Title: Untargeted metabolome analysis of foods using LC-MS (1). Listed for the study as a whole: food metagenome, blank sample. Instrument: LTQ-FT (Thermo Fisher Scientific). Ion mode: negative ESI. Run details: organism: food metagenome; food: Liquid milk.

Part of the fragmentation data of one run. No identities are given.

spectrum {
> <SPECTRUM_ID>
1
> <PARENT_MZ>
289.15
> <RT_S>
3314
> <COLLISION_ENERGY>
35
n	Mass	I(rel) (%)
1	271.2161	100
2	253.1544	18
}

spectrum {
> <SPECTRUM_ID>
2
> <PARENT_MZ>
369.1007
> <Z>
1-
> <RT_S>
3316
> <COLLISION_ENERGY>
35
n	Mass	I(rel) (%)
1	351.2913	10
2	323.2029	100
3	289.1869	19
}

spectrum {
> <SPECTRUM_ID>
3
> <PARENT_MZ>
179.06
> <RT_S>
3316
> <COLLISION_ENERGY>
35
n	Mass	I(rel) (%)
1	160.9313	100
2	150.9589	14
3	143.0179	53
4	134.9321	35
5	130.9092	20
6	118.8342	36
7	100.9258	11
}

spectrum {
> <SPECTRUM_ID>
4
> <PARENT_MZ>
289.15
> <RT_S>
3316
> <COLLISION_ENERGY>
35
n	Mass	I(rel) (%)
1	271.1549	100
2	253.2152	16
}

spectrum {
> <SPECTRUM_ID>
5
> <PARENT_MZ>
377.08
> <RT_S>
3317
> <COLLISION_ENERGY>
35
n	Mass	I(rel) (%)
1	360.0231	24
2	359.0836	54
3	358.0505	11
4	341.9657	10
5	341.1893	39
6	339.1456	24
7	333.0964	19
8	331.2655	100
9	323.0829	29
10	313.3196	15
11	298.2226	17
12	297.2971	14
13	282.0751	11
14	281.0512	13
15	233.1249	8
16	219.1108	13
17	178.8934	32
18	160.9675	61
}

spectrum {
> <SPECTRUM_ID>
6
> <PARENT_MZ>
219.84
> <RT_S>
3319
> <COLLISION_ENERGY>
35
n	Mass	I(rel) (%)
1	205.1083	9
2	201.9294	100
3	201.0728	23
4	191.1396	9
5	189.1788	5
6	175.0668	13
}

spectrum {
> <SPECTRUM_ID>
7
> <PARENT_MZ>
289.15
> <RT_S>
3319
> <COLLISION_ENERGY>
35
n	Mass	I(rel) (%)
1	271.1717	100
2	255.0741	4
3	253.1956	26
4	244.9619	4
}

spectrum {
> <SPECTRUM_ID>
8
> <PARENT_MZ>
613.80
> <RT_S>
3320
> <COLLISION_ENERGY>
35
n	Mass	I(rel) (%)
1	595.3919	88
2	581.7886	49
3	578.0699	16
4	575.1176	39
5	570.1249	99
6	566.3588	61
7	561.8223	65
8	555.6548	20
9	546.1772	74
10	539.4454	15
11	451.3768	58
12	438.1552	50
13	276.2328	22
14	239.0630	100
}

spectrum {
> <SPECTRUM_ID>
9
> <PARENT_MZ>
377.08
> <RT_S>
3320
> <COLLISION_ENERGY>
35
n	Mass	I(rel) (%)
1	363.0032	7
2	361.3077	8
3	359.1496	100
4	358.2776	29
5	343.3758	16
6	341.1427	41
7	333.2877	19
8	331.3809	35
9	330.6723	14
10	297.1613	16
11	286.7350	9
12	285.0913	7
13	281.1808	7
14	263.0589	20
15	247.1467	9
16	185.1023	18
17	178.8595	18
18	161.0132	77
}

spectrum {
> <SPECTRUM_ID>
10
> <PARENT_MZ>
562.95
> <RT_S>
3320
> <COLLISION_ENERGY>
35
n	Mass	I(rel) (%)
1	545.0289	95
2	527.1462	47
3	518.8000	16
4	516.8029	100
5	505.4987	23
6	503.2935	47
7	502.0771	16
8	490.3907	81
9	489.0865	15
10	478.9369	26
11	456.7463	18
12	453.2599	15
13	433.3193	23
14	431.4103	29
15	381.4343	15
16	367.0502	25
17	306.8891	14
18	249.1600	13
}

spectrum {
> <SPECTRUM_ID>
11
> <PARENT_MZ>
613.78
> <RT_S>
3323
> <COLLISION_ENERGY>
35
n	Mass	I(rel) (%)
1	596.2719	48
2	594.9856	82
3	577.1468	24
4	575.3071	40
5	567.8853	100
6	560.0827	82
7	554.5829	53
8	549.8511	25
9	544.6205	21
10	528.7319	68
11	515.8995	31
12	502.9614	33
13	496.5611	30
14	481.1520	31
15	467.0719	32
16	465.4850	20
17	410.3126	29
18	355.3668	43
}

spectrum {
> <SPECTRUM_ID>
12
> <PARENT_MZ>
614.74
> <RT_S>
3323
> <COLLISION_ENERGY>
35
n	Mass	I(rel) (%)
1	596.3663	92
2	587.8798	13
3	586.4677	100
4	578.2252	55
5	577.1255	26
6	568.8864	25
7	567.7787	11
8	555.0440	13
9	541.7023	18
10	539.7957	21
11	530.9601	20
12	519.1082	42
13	500.2133	20
14	464.9089	13
15	432.0962	59
16	401.4835	14
17	370.3807	14
18	306.1262	13
}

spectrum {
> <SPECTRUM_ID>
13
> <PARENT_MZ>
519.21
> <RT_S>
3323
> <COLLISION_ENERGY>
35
n	Mass	I(rel) (%)
1	502.5339	14
2	500.9403	49
3	498.9614	8
4	489.0430	29
5	485.8629	25
6	484.0881	96
7	482.8465	100
8	481.3312	7
9	472.9993	27
10	456.1035	19
11	448.2145	53
12	433.3327	18
13	423.3017	8
14	418.8654	35
15	383.2241	14
16	270.2878	13
17	260.1625	7
18	164.8812	25
}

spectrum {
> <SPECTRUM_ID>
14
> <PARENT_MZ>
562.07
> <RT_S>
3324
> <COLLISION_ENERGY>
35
n	Mass	I(rel) (%)
1	543.9102	19
2	538.9537	51
3	526.0245	100
4	525.3184	29
5	515.7564	40
6	501.5377	16
7	490.1323	26
8	484.9520	16
9	482.7354	25
10	471.4377	39
11	469.6536	32
12	466.0656	14
13	465.3668	23
14	427.2789	31
15	375.8799	58
16	305.0948	20
17	297.1978	31
18	259.8724	49
}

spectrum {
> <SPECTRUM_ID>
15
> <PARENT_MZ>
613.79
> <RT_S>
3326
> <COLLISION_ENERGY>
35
n	Mass	I(rel) (%)
1	606.8183	10
2	596.5620	33
3	595.5153	100
4	594.0292	23
5	577.1232	15
6	568.2812	14
7	554.1526	7
8	546.3701	14
9	536.2189	11
10	522.9814	10
11	517.2316	10
12	515.6667	6
13	473.4222	11
14	423.0766	5
15	396.2545	21
16	389.2384	8
17	387.1763	14
18	252.0695	11
}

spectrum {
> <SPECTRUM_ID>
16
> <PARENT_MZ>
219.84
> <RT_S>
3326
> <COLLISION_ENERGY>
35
n	Mass	I(rel) (%)
1	204.9293	100
2	189.8805	16
3	189.2360	18
4	183.8560	60
5	183.0838	16
6	181.9741	17
7	177.2230	83
8	175.0119	30
9	173.0395	41
10	163.1611	26
11	160.8809	17
12	147.1030	53
13	110.8871	26
14	87.9502	31
}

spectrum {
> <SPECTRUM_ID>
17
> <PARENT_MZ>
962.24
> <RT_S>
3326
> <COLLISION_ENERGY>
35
n	Mass	I(rel) (%)
1	943.9048	61
2	917.2963	46
3	915.8135	26
4	905.5063	100
5	625.8978	54
}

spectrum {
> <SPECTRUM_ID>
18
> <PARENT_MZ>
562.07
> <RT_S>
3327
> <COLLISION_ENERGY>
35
n	Mass	I(rel) (%)
1	547.2100	30
2	544.7469	31
3	544.1174	21
4	542.0176	100
5	526.3275	89
6	524.2968	62
7	517.6776	19
8	515.6617	58
9	500.1577	38
10	479.0758	14
11	476.6998	74
12	466.0971	36
13	447.2399	16
14	381.1622	14
15	353.1427	29
16	332.3066	16
17	327.8546	19
18	224.9420	24
}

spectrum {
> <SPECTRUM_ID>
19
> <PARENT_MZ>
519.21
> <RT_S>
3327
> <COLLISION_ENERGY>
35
n	Mass	I(rel) (%)
1	509.4000	23
2	502.3818	19
3	501.4601	100
4	500.4781	49
5	483.1049	50
6	477.6973	36
7	475.2921	22
8	473.5293	49
9	456.1308	28
10	447.0340	41
11	446.0591	13
12	428.7889	46
13	419.2275	20
14	405.4460	26
15	381.3180	13
16	325.0481	16
17	233.9725	59
18	201.2586	16
}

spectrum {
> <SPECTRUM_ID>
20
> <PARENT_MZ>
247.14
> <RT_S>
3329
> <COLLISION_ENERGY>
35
n	Mass	I(rel) (%)
1	229.1326	100
2	167.0943	5
}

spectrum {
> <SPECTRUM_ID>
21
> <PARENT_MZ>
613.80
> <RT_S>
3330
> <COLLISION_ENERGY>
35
n	Mass	I(rel) (%)
1	597.0097	60
2	596.3781	100
3	594.5735	55
4	577.4211	71
5	570.1760	44
6	567.1498	98
7	555.8343	74
8	552.4700	42
9	542.1927	66
10	516.9108	50
11	512.8808	57
12	507.5229	71
13	465.1775	52
14	399.0950	30
15	395.1104	41
16	383.1219	60
17	354.0505	26
18	342.2185	45
}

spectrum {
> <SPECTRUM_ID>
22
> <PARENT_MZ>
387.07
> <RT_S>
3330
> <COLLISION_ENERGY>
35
n	Mass	I(rel) (%)
1	369.3863	28
2	351.3067	14
3	345.0850	7
4	342.8711	5
5	341.0816	37
6	307.1373	100
7	203.1416	4
8	174.9464	10
9	161.0354	14
}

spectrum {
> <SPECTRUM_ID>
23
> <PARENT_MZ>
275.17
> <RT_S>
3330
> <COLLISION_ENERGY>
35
n	Mass	I(rel) (%)
1	257.2380	100
2	231.0252	7
}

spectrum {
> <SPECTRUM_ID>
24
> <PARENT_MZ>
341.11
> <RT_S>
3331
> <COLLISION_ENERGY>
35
n	Mass	I(rel) (%)
1	324.1617	10
2	323.2106	100
3	314.0166	5
4	312.2609	8
5	306.0060	4
6	305.2458	18
7	303.0438	5
8	297.2452	24
9	295.0106	19
10	273.1230	7
11	261.2186	10
12	259.1111	6
13	241.0460	7
14	230.8474	4
15	223.1873	5
16	178.8602	6
17	176.9932	5
18	130.8435	6
}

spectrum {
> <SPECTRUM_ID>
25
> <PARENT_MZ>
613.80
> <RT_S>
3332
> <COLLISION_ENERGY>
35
n	Mass	I(rel) (%)
1	595.7358	29
2	578.2564	35
3	577.4949	59
4	575.9147	27
5	569.2930	100
6	568.3757	23
7	567.4274	24
8	553.7418	47
9	539.3392	26
10	538.0956	35
11	530.8731	28
12	523.8282	56
13	517.9917	46
14	508.1681	100
15	459.3045	31
16	411.1210	23
17	371.2232	34
18	315.3215	35
}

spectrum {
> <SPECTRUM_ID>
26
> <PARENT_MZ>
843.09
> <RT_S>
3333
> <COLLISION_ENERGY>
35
n	Mass	I(rel) (%)
1	825.9593	8
2	824.4659	100
3	803.9843	30
4	803.3699	18
5	786.8870	7
6	748.5721	16
7	632.1678	14
8	413.2977	28
9	339.1348	10
}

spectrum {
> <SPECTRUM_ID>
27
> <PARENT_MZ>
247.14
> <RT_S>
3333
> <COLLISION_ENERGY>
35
n	Mass	I(rel) (%)
1	229.0715	100
}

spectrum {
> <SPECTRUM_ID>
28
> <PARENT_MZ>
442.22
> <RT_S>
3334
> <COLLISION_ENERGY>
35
n	Mass	I(rel) (%)
1	424.1304	11
2	412.2178	5
3	406.0671	28
4	404.3273	5
5	398.3296	10
6	382.2636	100
7	334.3561	4
}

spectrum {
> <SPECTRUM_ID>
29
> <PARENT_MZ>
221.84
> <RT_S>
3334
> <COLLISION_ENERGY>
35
n	Mass	I(rel) (%)
1	204.8900	30
2	193.1155	19
3	185.9327	16
4	184.9971	81
5	184.1006	21
6	178.0661	65
7	177.0894	64
8	167.1819	27
9	153.1355	16
10	147.1046	19
11	144.8902	44
12	130.9397	100
13	122.9733	37
14	120.9558	24
15	112.9836	52
16	101.1073	37
17	91.9509	21
18	86.8683	31
}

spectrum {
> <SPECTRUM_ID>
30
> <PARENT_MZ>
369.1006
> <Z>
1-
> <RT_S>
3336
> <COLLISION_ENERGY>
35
n	Mass	I(rel) (%)
1	351.3049	26
2	323.1793	100
}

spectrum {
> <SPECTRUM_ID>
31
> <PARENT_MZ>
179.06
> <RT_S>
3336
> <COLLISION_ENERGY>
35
n	Mass	I(rel) (%)
1	163.0743	8
2	160.9595	100
3	148.9415	15
4	142.8479	52
5	137.1786	26
6	134.9868	86
7	130.9917	13
8	119.0593	16
9	112.9795	4
10	108.9592	21
11	88.9109	81
}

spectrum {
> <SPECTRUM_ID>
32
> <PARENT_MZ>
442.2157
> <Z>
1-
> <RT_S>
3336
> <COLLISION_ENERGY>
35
n	Mass	I(rel) (%)
1	425.0682	7
2	424.3291	5
3	407.3529	4
4	406.1654	35
5	398.2906	5
6	396.1798	5
7	388.2555	4
8	382.2139	100
}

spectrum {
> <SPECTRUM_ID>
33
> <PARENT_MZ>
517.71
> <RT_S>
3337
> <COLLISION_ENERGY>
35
n	Mass	I(rel) (%)
1	499.8728	5
2	499.2026	17
3	482.0876	100
4	480.5524	5
5	479.1681	22
6	473.4966	6
7	472.6811	18
8	471.0768	9
9	460.2225	6
10	446.3305	12
11	443.0947	6
12	420.1546	4
13	385.2075	4
14	383.2506	4
15	369.2240	7
16	359.1769	7
17	353.0198	7
18	167.8097	6
}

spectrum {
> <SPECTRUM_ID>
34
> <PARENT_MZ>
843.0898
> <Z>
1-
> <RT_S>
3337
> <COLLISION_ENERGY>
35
n	Mass	I(rel) (%)
1	821.3094	94
2	802.7947	89
3	798.5846	100
4	795.5779	30
5	776.8669	71
6	763.3050	30
7	728.8150	30
}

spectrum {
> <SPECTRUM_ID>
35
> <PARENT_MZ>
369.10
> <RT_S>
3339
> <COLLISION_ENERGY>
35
n	Mass	I(rel) (%)
1	351.2684	12
2	323.1792	100
}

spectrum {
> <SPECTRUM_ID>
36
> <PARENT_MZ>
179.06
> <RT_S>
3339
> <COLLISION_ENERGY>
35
n	Mass	I(rel) (%)
1	160.9859	70
2	150.9777	15
3	149.9891	4
4	142.9850	100
5	135.0304	66
6	131.0857	8
7	125.0480	5
8	112.9503	20
9	99.0989	14
10	94.9580	6
11	86.9449	11
12	70.9363	18
}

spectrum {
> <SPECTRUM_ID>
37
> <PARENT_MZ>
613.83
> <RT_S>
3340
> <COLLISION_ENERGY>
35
n	Mass	I(rel) (%)
1	596.9323	40
2	595.8071	18
3	581.2504	14
4	578.7486	33
5	577.0259	15
6	570.0704	50
7	568.3343	53
8	563.2446	29
9	546.2618	66
10	542.9991	17
11	542.2586	100
12	541.3741	27
13	502.6609	23
14	455.0001	24
15	433.2321	19
16	395.1602	24
17	357.3816	15
18	346.3468	18
}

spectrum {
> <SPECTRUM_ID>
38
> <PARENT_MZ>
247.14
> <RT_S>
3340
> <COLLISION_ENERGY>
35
n	Mass	I(rel) (%)
1	229.0988	100
}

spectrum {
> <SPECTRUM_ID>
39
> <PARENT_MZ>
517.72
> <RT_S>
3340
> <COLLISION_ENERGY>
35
n	Mass	I(rel) (%)
1	508.7019	11
2	500.0436	65
3	488.8481	39
4	482.2157	100
5	481.4833	28
6	479.0930	10
7	475.1588	14
8	474.1623	35
9	473.0777	11
10	472.3773	11
11	471.1425	45
12	469.7679	12
13	446.1648	69
14	443.4366	14
15	441.9300	17
16	427.4144	10
17	344.7901	13
18	271.9731	10
}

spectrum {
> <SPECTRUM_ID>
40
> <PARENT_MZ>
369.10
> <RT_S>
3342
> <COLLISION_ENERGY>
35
n	Mass	I(rel) (%)
1	351.4148	11
2	325.2060	5
3	323.1658	100
}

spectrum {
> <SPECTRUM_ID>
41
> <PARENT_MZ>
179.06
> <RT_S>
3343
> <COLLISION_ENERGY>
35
n	Mass	I(rel) (%)
1	160.9754	100
2	150.1568	6
3	149.1613	35
4	143.0377	69
5	134.9517	75
6	130.8734	18
7	118.9075	53
8	113.1193	15
9	106.9579	5
10	98.8922	13
}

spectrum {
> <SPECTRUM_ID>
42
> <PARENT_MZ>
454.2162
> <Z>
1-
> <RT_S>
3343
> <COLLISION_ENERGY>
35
n	Mass	I(rel) (%)
1	418.0651	9
2	394.2056	100
}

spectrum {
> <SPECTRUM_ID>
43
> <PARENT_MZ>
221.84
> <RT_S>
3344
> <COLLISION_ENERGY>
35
n	Mass	I(rel) (%)
1	206.9821	12
2	206.1865	9
3	204.9618	5
4	203.8531	100
5	203.0970	45
6	191.0918	7
7	180.1355	5
8	177.9229	5
9	175.1938	13
10	161.0249	4
11	136.0900	8
12	132.0617	4
13	120.9283	5
14	99.0840	8
15	87.0244	19
}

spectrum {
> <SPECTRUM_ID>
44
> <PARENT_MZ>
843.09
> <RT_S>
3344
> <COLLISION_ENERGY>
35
n	Mass	I(rel) (%)
1	839.8483	9
2	827.2786	31
3	824.3738	29
4	821.3427	30
5	818.6754	12
6	811.8940	27
7	807.6246	12
8	798.2480	45
9	785.5527	33
10	780.7792	9
11	775.8295	52
12	747.0416	100
13	729.9583	44
14	656.3273	63
15	496.2143	11
}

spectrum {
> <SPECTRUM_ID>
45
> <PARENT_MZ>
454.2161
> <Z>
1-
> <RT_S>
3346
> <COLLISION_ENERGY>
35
n	Mass	I(rel) (%)
1	418.1641	4
2	394.2846	100
}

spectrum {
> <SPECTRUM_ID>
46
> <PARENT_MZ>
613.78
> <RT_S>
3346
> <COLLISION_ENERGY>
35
n	Mass	I(rel) (%)
1	596.3205	47
2	595.2380	75
3	593.1710	52
4	578.1654	39
5	574.6578	69
6	567.1658	50
7	565.4176	36
8	564.8093	59
9	555.3496	32
10	552.1346	100
11	524.8587	36
12	515.5285	61
13	432.0804	64
14	413.3544	28
15	395.0648	34
16	290.9346	25
17	282.0485	77
18	202.2016	53
}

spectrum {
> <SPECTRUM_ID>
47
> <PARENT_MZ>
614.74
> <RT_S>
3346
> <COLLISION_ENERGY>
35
n	Mass	I(rel) (%)
1	596.8411	75
2	583.0665	44
3	579.4090	48
4	572.1021	42
5	568.8789	15
6	567.6022	33
7	556.1913	29
8	546.9423	69
9	542.2845	13
10	526.7098	16
11	526.0038	100
12	495.1340	26
13	453.6670	27
14	428.9752	38
15	412.1889	37
16	372.1331	21
17	344.1575	16
18	273.0362	35
}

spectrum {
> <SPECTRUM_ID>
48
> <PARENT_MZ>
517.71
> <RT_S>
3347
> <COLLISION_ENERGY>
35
n	Mass	I(rel) (%)
1	500.0052	19
2	499.3251	45
3	497.2764	9
4	482.3076	100
5	481.1843	14
6	472.7992	8
7	471.3008	6
8	454.3708	12
9	446.2930	7
10	430.1905	9
11	428.1191	8
12	408.9796	7
13	373.4044	7
14	350.9333	4
}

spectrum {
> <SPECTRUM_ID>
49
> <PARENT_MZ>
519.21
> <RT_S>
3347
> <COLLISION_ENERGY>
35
n	Mass	I(rel) (%)
1	502.1151	15
2	500.9157	33
3	498.8964	20
4	489.9418	12
5	484.0789	43
6	483.0972	100
7	474.9426	17
8	473.2220	72
9	462.9587	14
10	459.0741	12
11	446.8606	22
12	446.2568	71
13	442.0938	20
14	423.1819	30
15	403.1814	28
16	372.9725	20
17	307.1774	14
18	289.0947	20
}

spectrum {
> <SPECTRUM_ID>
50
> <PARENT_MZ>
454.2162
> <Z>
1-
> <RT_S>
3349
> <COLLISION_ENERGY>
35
n	Mass	I(rel) (%)
1	394.2564	100
}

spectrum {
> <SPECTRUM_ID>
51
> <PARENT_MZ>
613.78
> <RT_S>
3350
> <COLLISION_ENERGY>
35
n	Mass	I(rel) (%)
1	595.4979	100
2	594.0605	21
3	577.6743	35
4	577.0688	34
5	567.1985	25
6	553.5188	23
7	549.8737	40
8	544.9947	18
9	539.7582	68
10	512.8035	36
11	479.0507	28
12	351.0823	49
13	283.0789	20
14	251.2819	22
15	230.8404	29
16	221.0579	20
17	191.1451	28
18	178.8976	28
}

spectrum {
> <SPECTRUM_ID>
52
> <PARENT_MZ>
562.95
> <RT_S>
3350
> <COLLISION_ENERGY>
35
n	Mass	I(rel) (%)
1	544.5154	38
2	527.3444	48
3	526.1743	87
4	519.0632	16
5	517.0230	100
6	490.9857	53
7	489.7213	19
8	479.2510	15
9	478.2749	31
10	471.3900	16
11	408.4433	22
12	378.3585	35
13	361.2546	12
14	344.1481	47
15	336.8987	22
16	331.0320	16
17	313.9567	20
18	251.0199	33
}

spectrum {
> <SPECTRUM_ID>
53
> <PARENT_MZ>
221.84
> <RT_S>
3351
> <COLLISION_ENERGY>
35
n	Mass	I(rel) (%)
1	205.0231	10
2	203.7998	100
3	193.2352	5
4	186.0630	5
5	177.0445	6
6	131.0262	5
7	95.0463	5
}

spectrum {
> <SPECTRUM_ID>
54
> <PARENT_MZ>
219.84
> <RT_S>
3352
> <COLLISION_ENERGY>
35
n	Mass	I(rel) (%)
1	201.7641	100
2	175.9620	4
3	175.2030	4
4	140.1250	6
}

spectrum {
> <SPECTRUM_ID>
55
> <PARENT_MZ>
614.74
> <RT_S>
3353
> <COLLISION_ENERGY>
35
n	Mass	I(rel) (%)
1	597.2185	41
2	595.7609	100
3	594.2623	26
4	577.9702	40
5	576.8807	16
6	569.3458	17
7	568.3203	36
8	556.1086	18
9	555.2966	23
10	540.3470	15
11	524.1259	27
12	519.5778	19
13	507.9874	32
14	478.0669	29
15	320.0369	13
16	313.1003	22
17	251.8969	22
18	207.7767	17
}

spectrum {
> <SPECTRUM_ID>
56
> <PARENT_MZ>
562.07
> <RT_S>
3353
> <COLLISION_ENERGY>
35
n	Mass	I(rel) (%)
1	558.7111	11
2	553.8669	22
3	544.9061	50
4	543.6789	83
5	534.3610	12
6	526.2117	69
7	524.4031	42
8	523.6262	27
9	518.3033	47
10	517.4442	34
11	501.4044	15
12	500.7756	27
13	491.3464	32
14	470.3195	43
15	466.4147	100
16	445.4963	70
17	293.9645	28
18	225.0290	11
}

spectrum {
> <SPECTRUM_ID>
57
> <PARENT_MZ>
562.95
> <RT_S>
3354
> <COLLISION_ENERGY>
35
n	Mass	I(rel) (%)
1	545.1694	42
2	527.2977	67
3	526.3384	72
4	518.2421	33
5	517.3965	54
6	516.7584	75
7	503.2419	19
8	500.2886	100
9	499.2407	22
10	494.9070	8
11	489.1552	15
12	460.0333	18
13	457.3162	55
14	446.9204	11
15	435.3366	16
16	344.9680	46
17	291.0107	11
18	255.3218	11
}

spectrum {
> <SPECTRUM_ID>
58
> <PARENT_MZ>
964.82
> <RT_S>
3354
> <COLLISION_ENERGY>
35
n	Mass	I(rel) (%)
1	948.5513	20
2	947.7785	22
3	946.8439	53
4	919.9644	29
5	883.7857	27
6	879.1212	41
7	857.8753	97
8	629.5535	100
9	472.0358	50
}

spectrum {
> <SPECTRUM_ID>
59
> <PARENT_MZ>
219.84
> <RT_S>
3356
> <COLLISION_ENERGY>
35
n	Mass	I(rel) (%)
1	201.7849	100
2	201.1711	29
3	182.9335	8
4	175.1061	8
}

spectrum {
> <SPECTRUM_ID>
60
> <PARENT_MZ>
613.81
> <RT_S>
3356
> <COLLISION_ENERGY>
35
n	Mass	I(rel) (%)
1	597.0547	55
2	595.6534	100
3	578.2062	27
4	576.5339	27
5	569.4285	46
6	567.1886	80
7	554.5724	31
8	552.4501	31
9	551.0273	14
10	542.1874	99
11	523.5759	16
12	516.9782	91
13	504.8808	24
14	495.6661	25
15	491.5150	61
16	465.2289	66
17	460.1774	31
18	356.8649	31
}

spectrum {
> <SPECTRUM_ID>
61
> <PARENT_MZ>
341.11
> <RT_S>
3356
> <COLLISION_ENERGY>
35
n	Mass	I(rel) (%)
1	323.2329	100
2	321.2939	9
3	312.9439	9
4	311.1885	8
5	305.1895	25
6	302.8253	7
7	297.1000	18
8	295.1133	6
9	279.2035	27
10	269.0148	14
11	257.2466	11
12	245.9277	6
13	239.1665	12
14	207.0589	7
15	195.1195	10
16	178.8979	18
}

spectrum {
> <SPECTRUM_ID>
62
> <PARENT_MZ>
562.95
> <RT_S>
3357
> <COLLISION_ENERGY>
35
n	Mass	I(rel) (%)
1	554.1964	32
2	544.8270	100
3	543.4534	64
4	534.8262	35
5	526.9208	36
6	526.1179	78
7	525.3619	61
8	517.2466	70
9	513.4060	60
10	508.8115	45
11	488.3915	27
12	475.2263	41
13	467.5513	40
14	466.3344	62
15	429.3254	38
16	352.1511	38
17	264.0344	31
18	202.2534	35
}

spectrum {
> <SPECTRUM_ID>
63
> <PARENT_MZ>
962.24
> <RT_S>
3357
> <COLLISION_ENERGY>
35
n	Mass	I(rel) (%)
1	947.5681	53
2	943.5475	32
3	939.7379	100
4	915.9108	40
5	905.5800	40
6	820.1279	39
7	370.3005	38
}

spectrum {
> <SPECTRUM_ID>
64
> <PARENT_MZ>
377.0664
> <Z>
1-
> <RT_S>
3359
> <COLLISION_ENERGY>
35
n	Mass	I(rel) (%)
1	298.3093	12
2	297.2192	100
}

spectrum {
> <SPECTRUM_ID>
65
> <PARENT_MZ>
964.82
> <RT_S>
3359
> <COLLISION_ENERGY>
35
n	Mass	I(rel) (%)
1	946.9009	10
2	944.7226	41
3	922.9365	21
4	918.4940	100
5	916.9160	12
6	891.0559	23
7	854.7661	17
8	816.1777	17
9	626.2053	25
}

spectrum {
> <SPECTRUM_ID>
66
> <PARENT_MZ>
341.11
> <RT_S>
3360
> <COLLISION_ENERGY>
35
n	Mass	I(rel) (%)
1	326.7430	7
2	325.3644	6
3	323.2314	100
4	322.2889	5
5	312.8463	5
6	306.0359	27
7	305.0551	25
8	300.1421	8
9	297.2858	61
10	295.0638	31
11	269.0674	8
12	261.2240	4
13	249.2136	5
14	201.9832	13
15	161.1972	9
}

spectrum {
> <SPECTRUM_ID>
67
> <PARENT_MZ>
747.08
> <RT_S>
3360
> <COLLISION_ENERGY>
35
n	Mass	I(rel) (%)
1	730.2965	14
2	729.0916	18
3	711.1185	24
4	709.3751	19
5	703.3641	13
6	700.6672	100
7	656.4201	27
8	646.7903	18
9	641.0986	72
10	635.2786	10
11	604.8124	11
12	587.5925	26
}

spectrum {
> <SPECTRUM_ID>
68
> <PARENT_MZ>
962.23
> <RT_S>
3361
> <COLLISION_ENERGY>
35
n	Mass	I(rel) (%)
1	947.2024	100
2	883.7087	61
3	842.9116	57
}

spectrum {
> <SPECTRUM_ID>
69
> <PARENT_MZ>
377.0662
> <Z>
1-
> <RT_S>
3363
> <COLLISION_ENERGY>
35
n	Mass	I(rel) (%)
1	298.1792	4
2	297.1599	100
}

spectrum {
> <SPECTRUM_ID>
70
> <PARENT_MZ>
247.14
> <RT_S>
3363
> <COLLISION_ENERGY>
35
n	Mass	I(rel) (%)
1	229.1288	100
}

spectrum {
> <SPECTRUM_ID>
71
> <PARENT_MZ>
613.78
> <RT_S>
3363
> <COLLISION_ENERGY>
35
n	Mass	I(rel) (%)
1	595.9339	100
2	594.6895	13
3	585.4269	15
4	578.2220	14
5	577.0402	19
6	575.9812	14
7	570.3114	15
8	554.4471	16
9	549.8636	20
10	549.2424	27
11	544.8095	14
12	527.2999	76
13	483.0491	12
14	465.3700	17
15	355.2639	8
16	351.0140	9
17	331.3015	34
18	299.2210	10
}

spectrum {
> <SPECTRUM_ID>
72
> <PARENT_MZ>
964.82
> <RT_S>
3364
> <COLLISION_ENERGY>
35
n	Mass	I(rel) (%)
1	928.5308	26
2	916.8792	100
3	737.4789	30
4	452.4153	12
}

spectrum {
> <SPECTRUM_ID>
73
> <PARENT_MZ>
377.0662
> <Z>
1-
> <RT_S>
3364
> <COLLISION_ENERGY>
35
n	Mass	I(rel) (%)
1	298.2499	76
2	297.1093	100
}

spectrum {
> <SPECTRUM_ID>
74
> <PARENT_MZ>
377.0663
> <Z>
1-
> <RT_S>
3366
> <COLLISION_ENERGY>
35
n	Mass	I(rel) (%)
1	297.1858	100
}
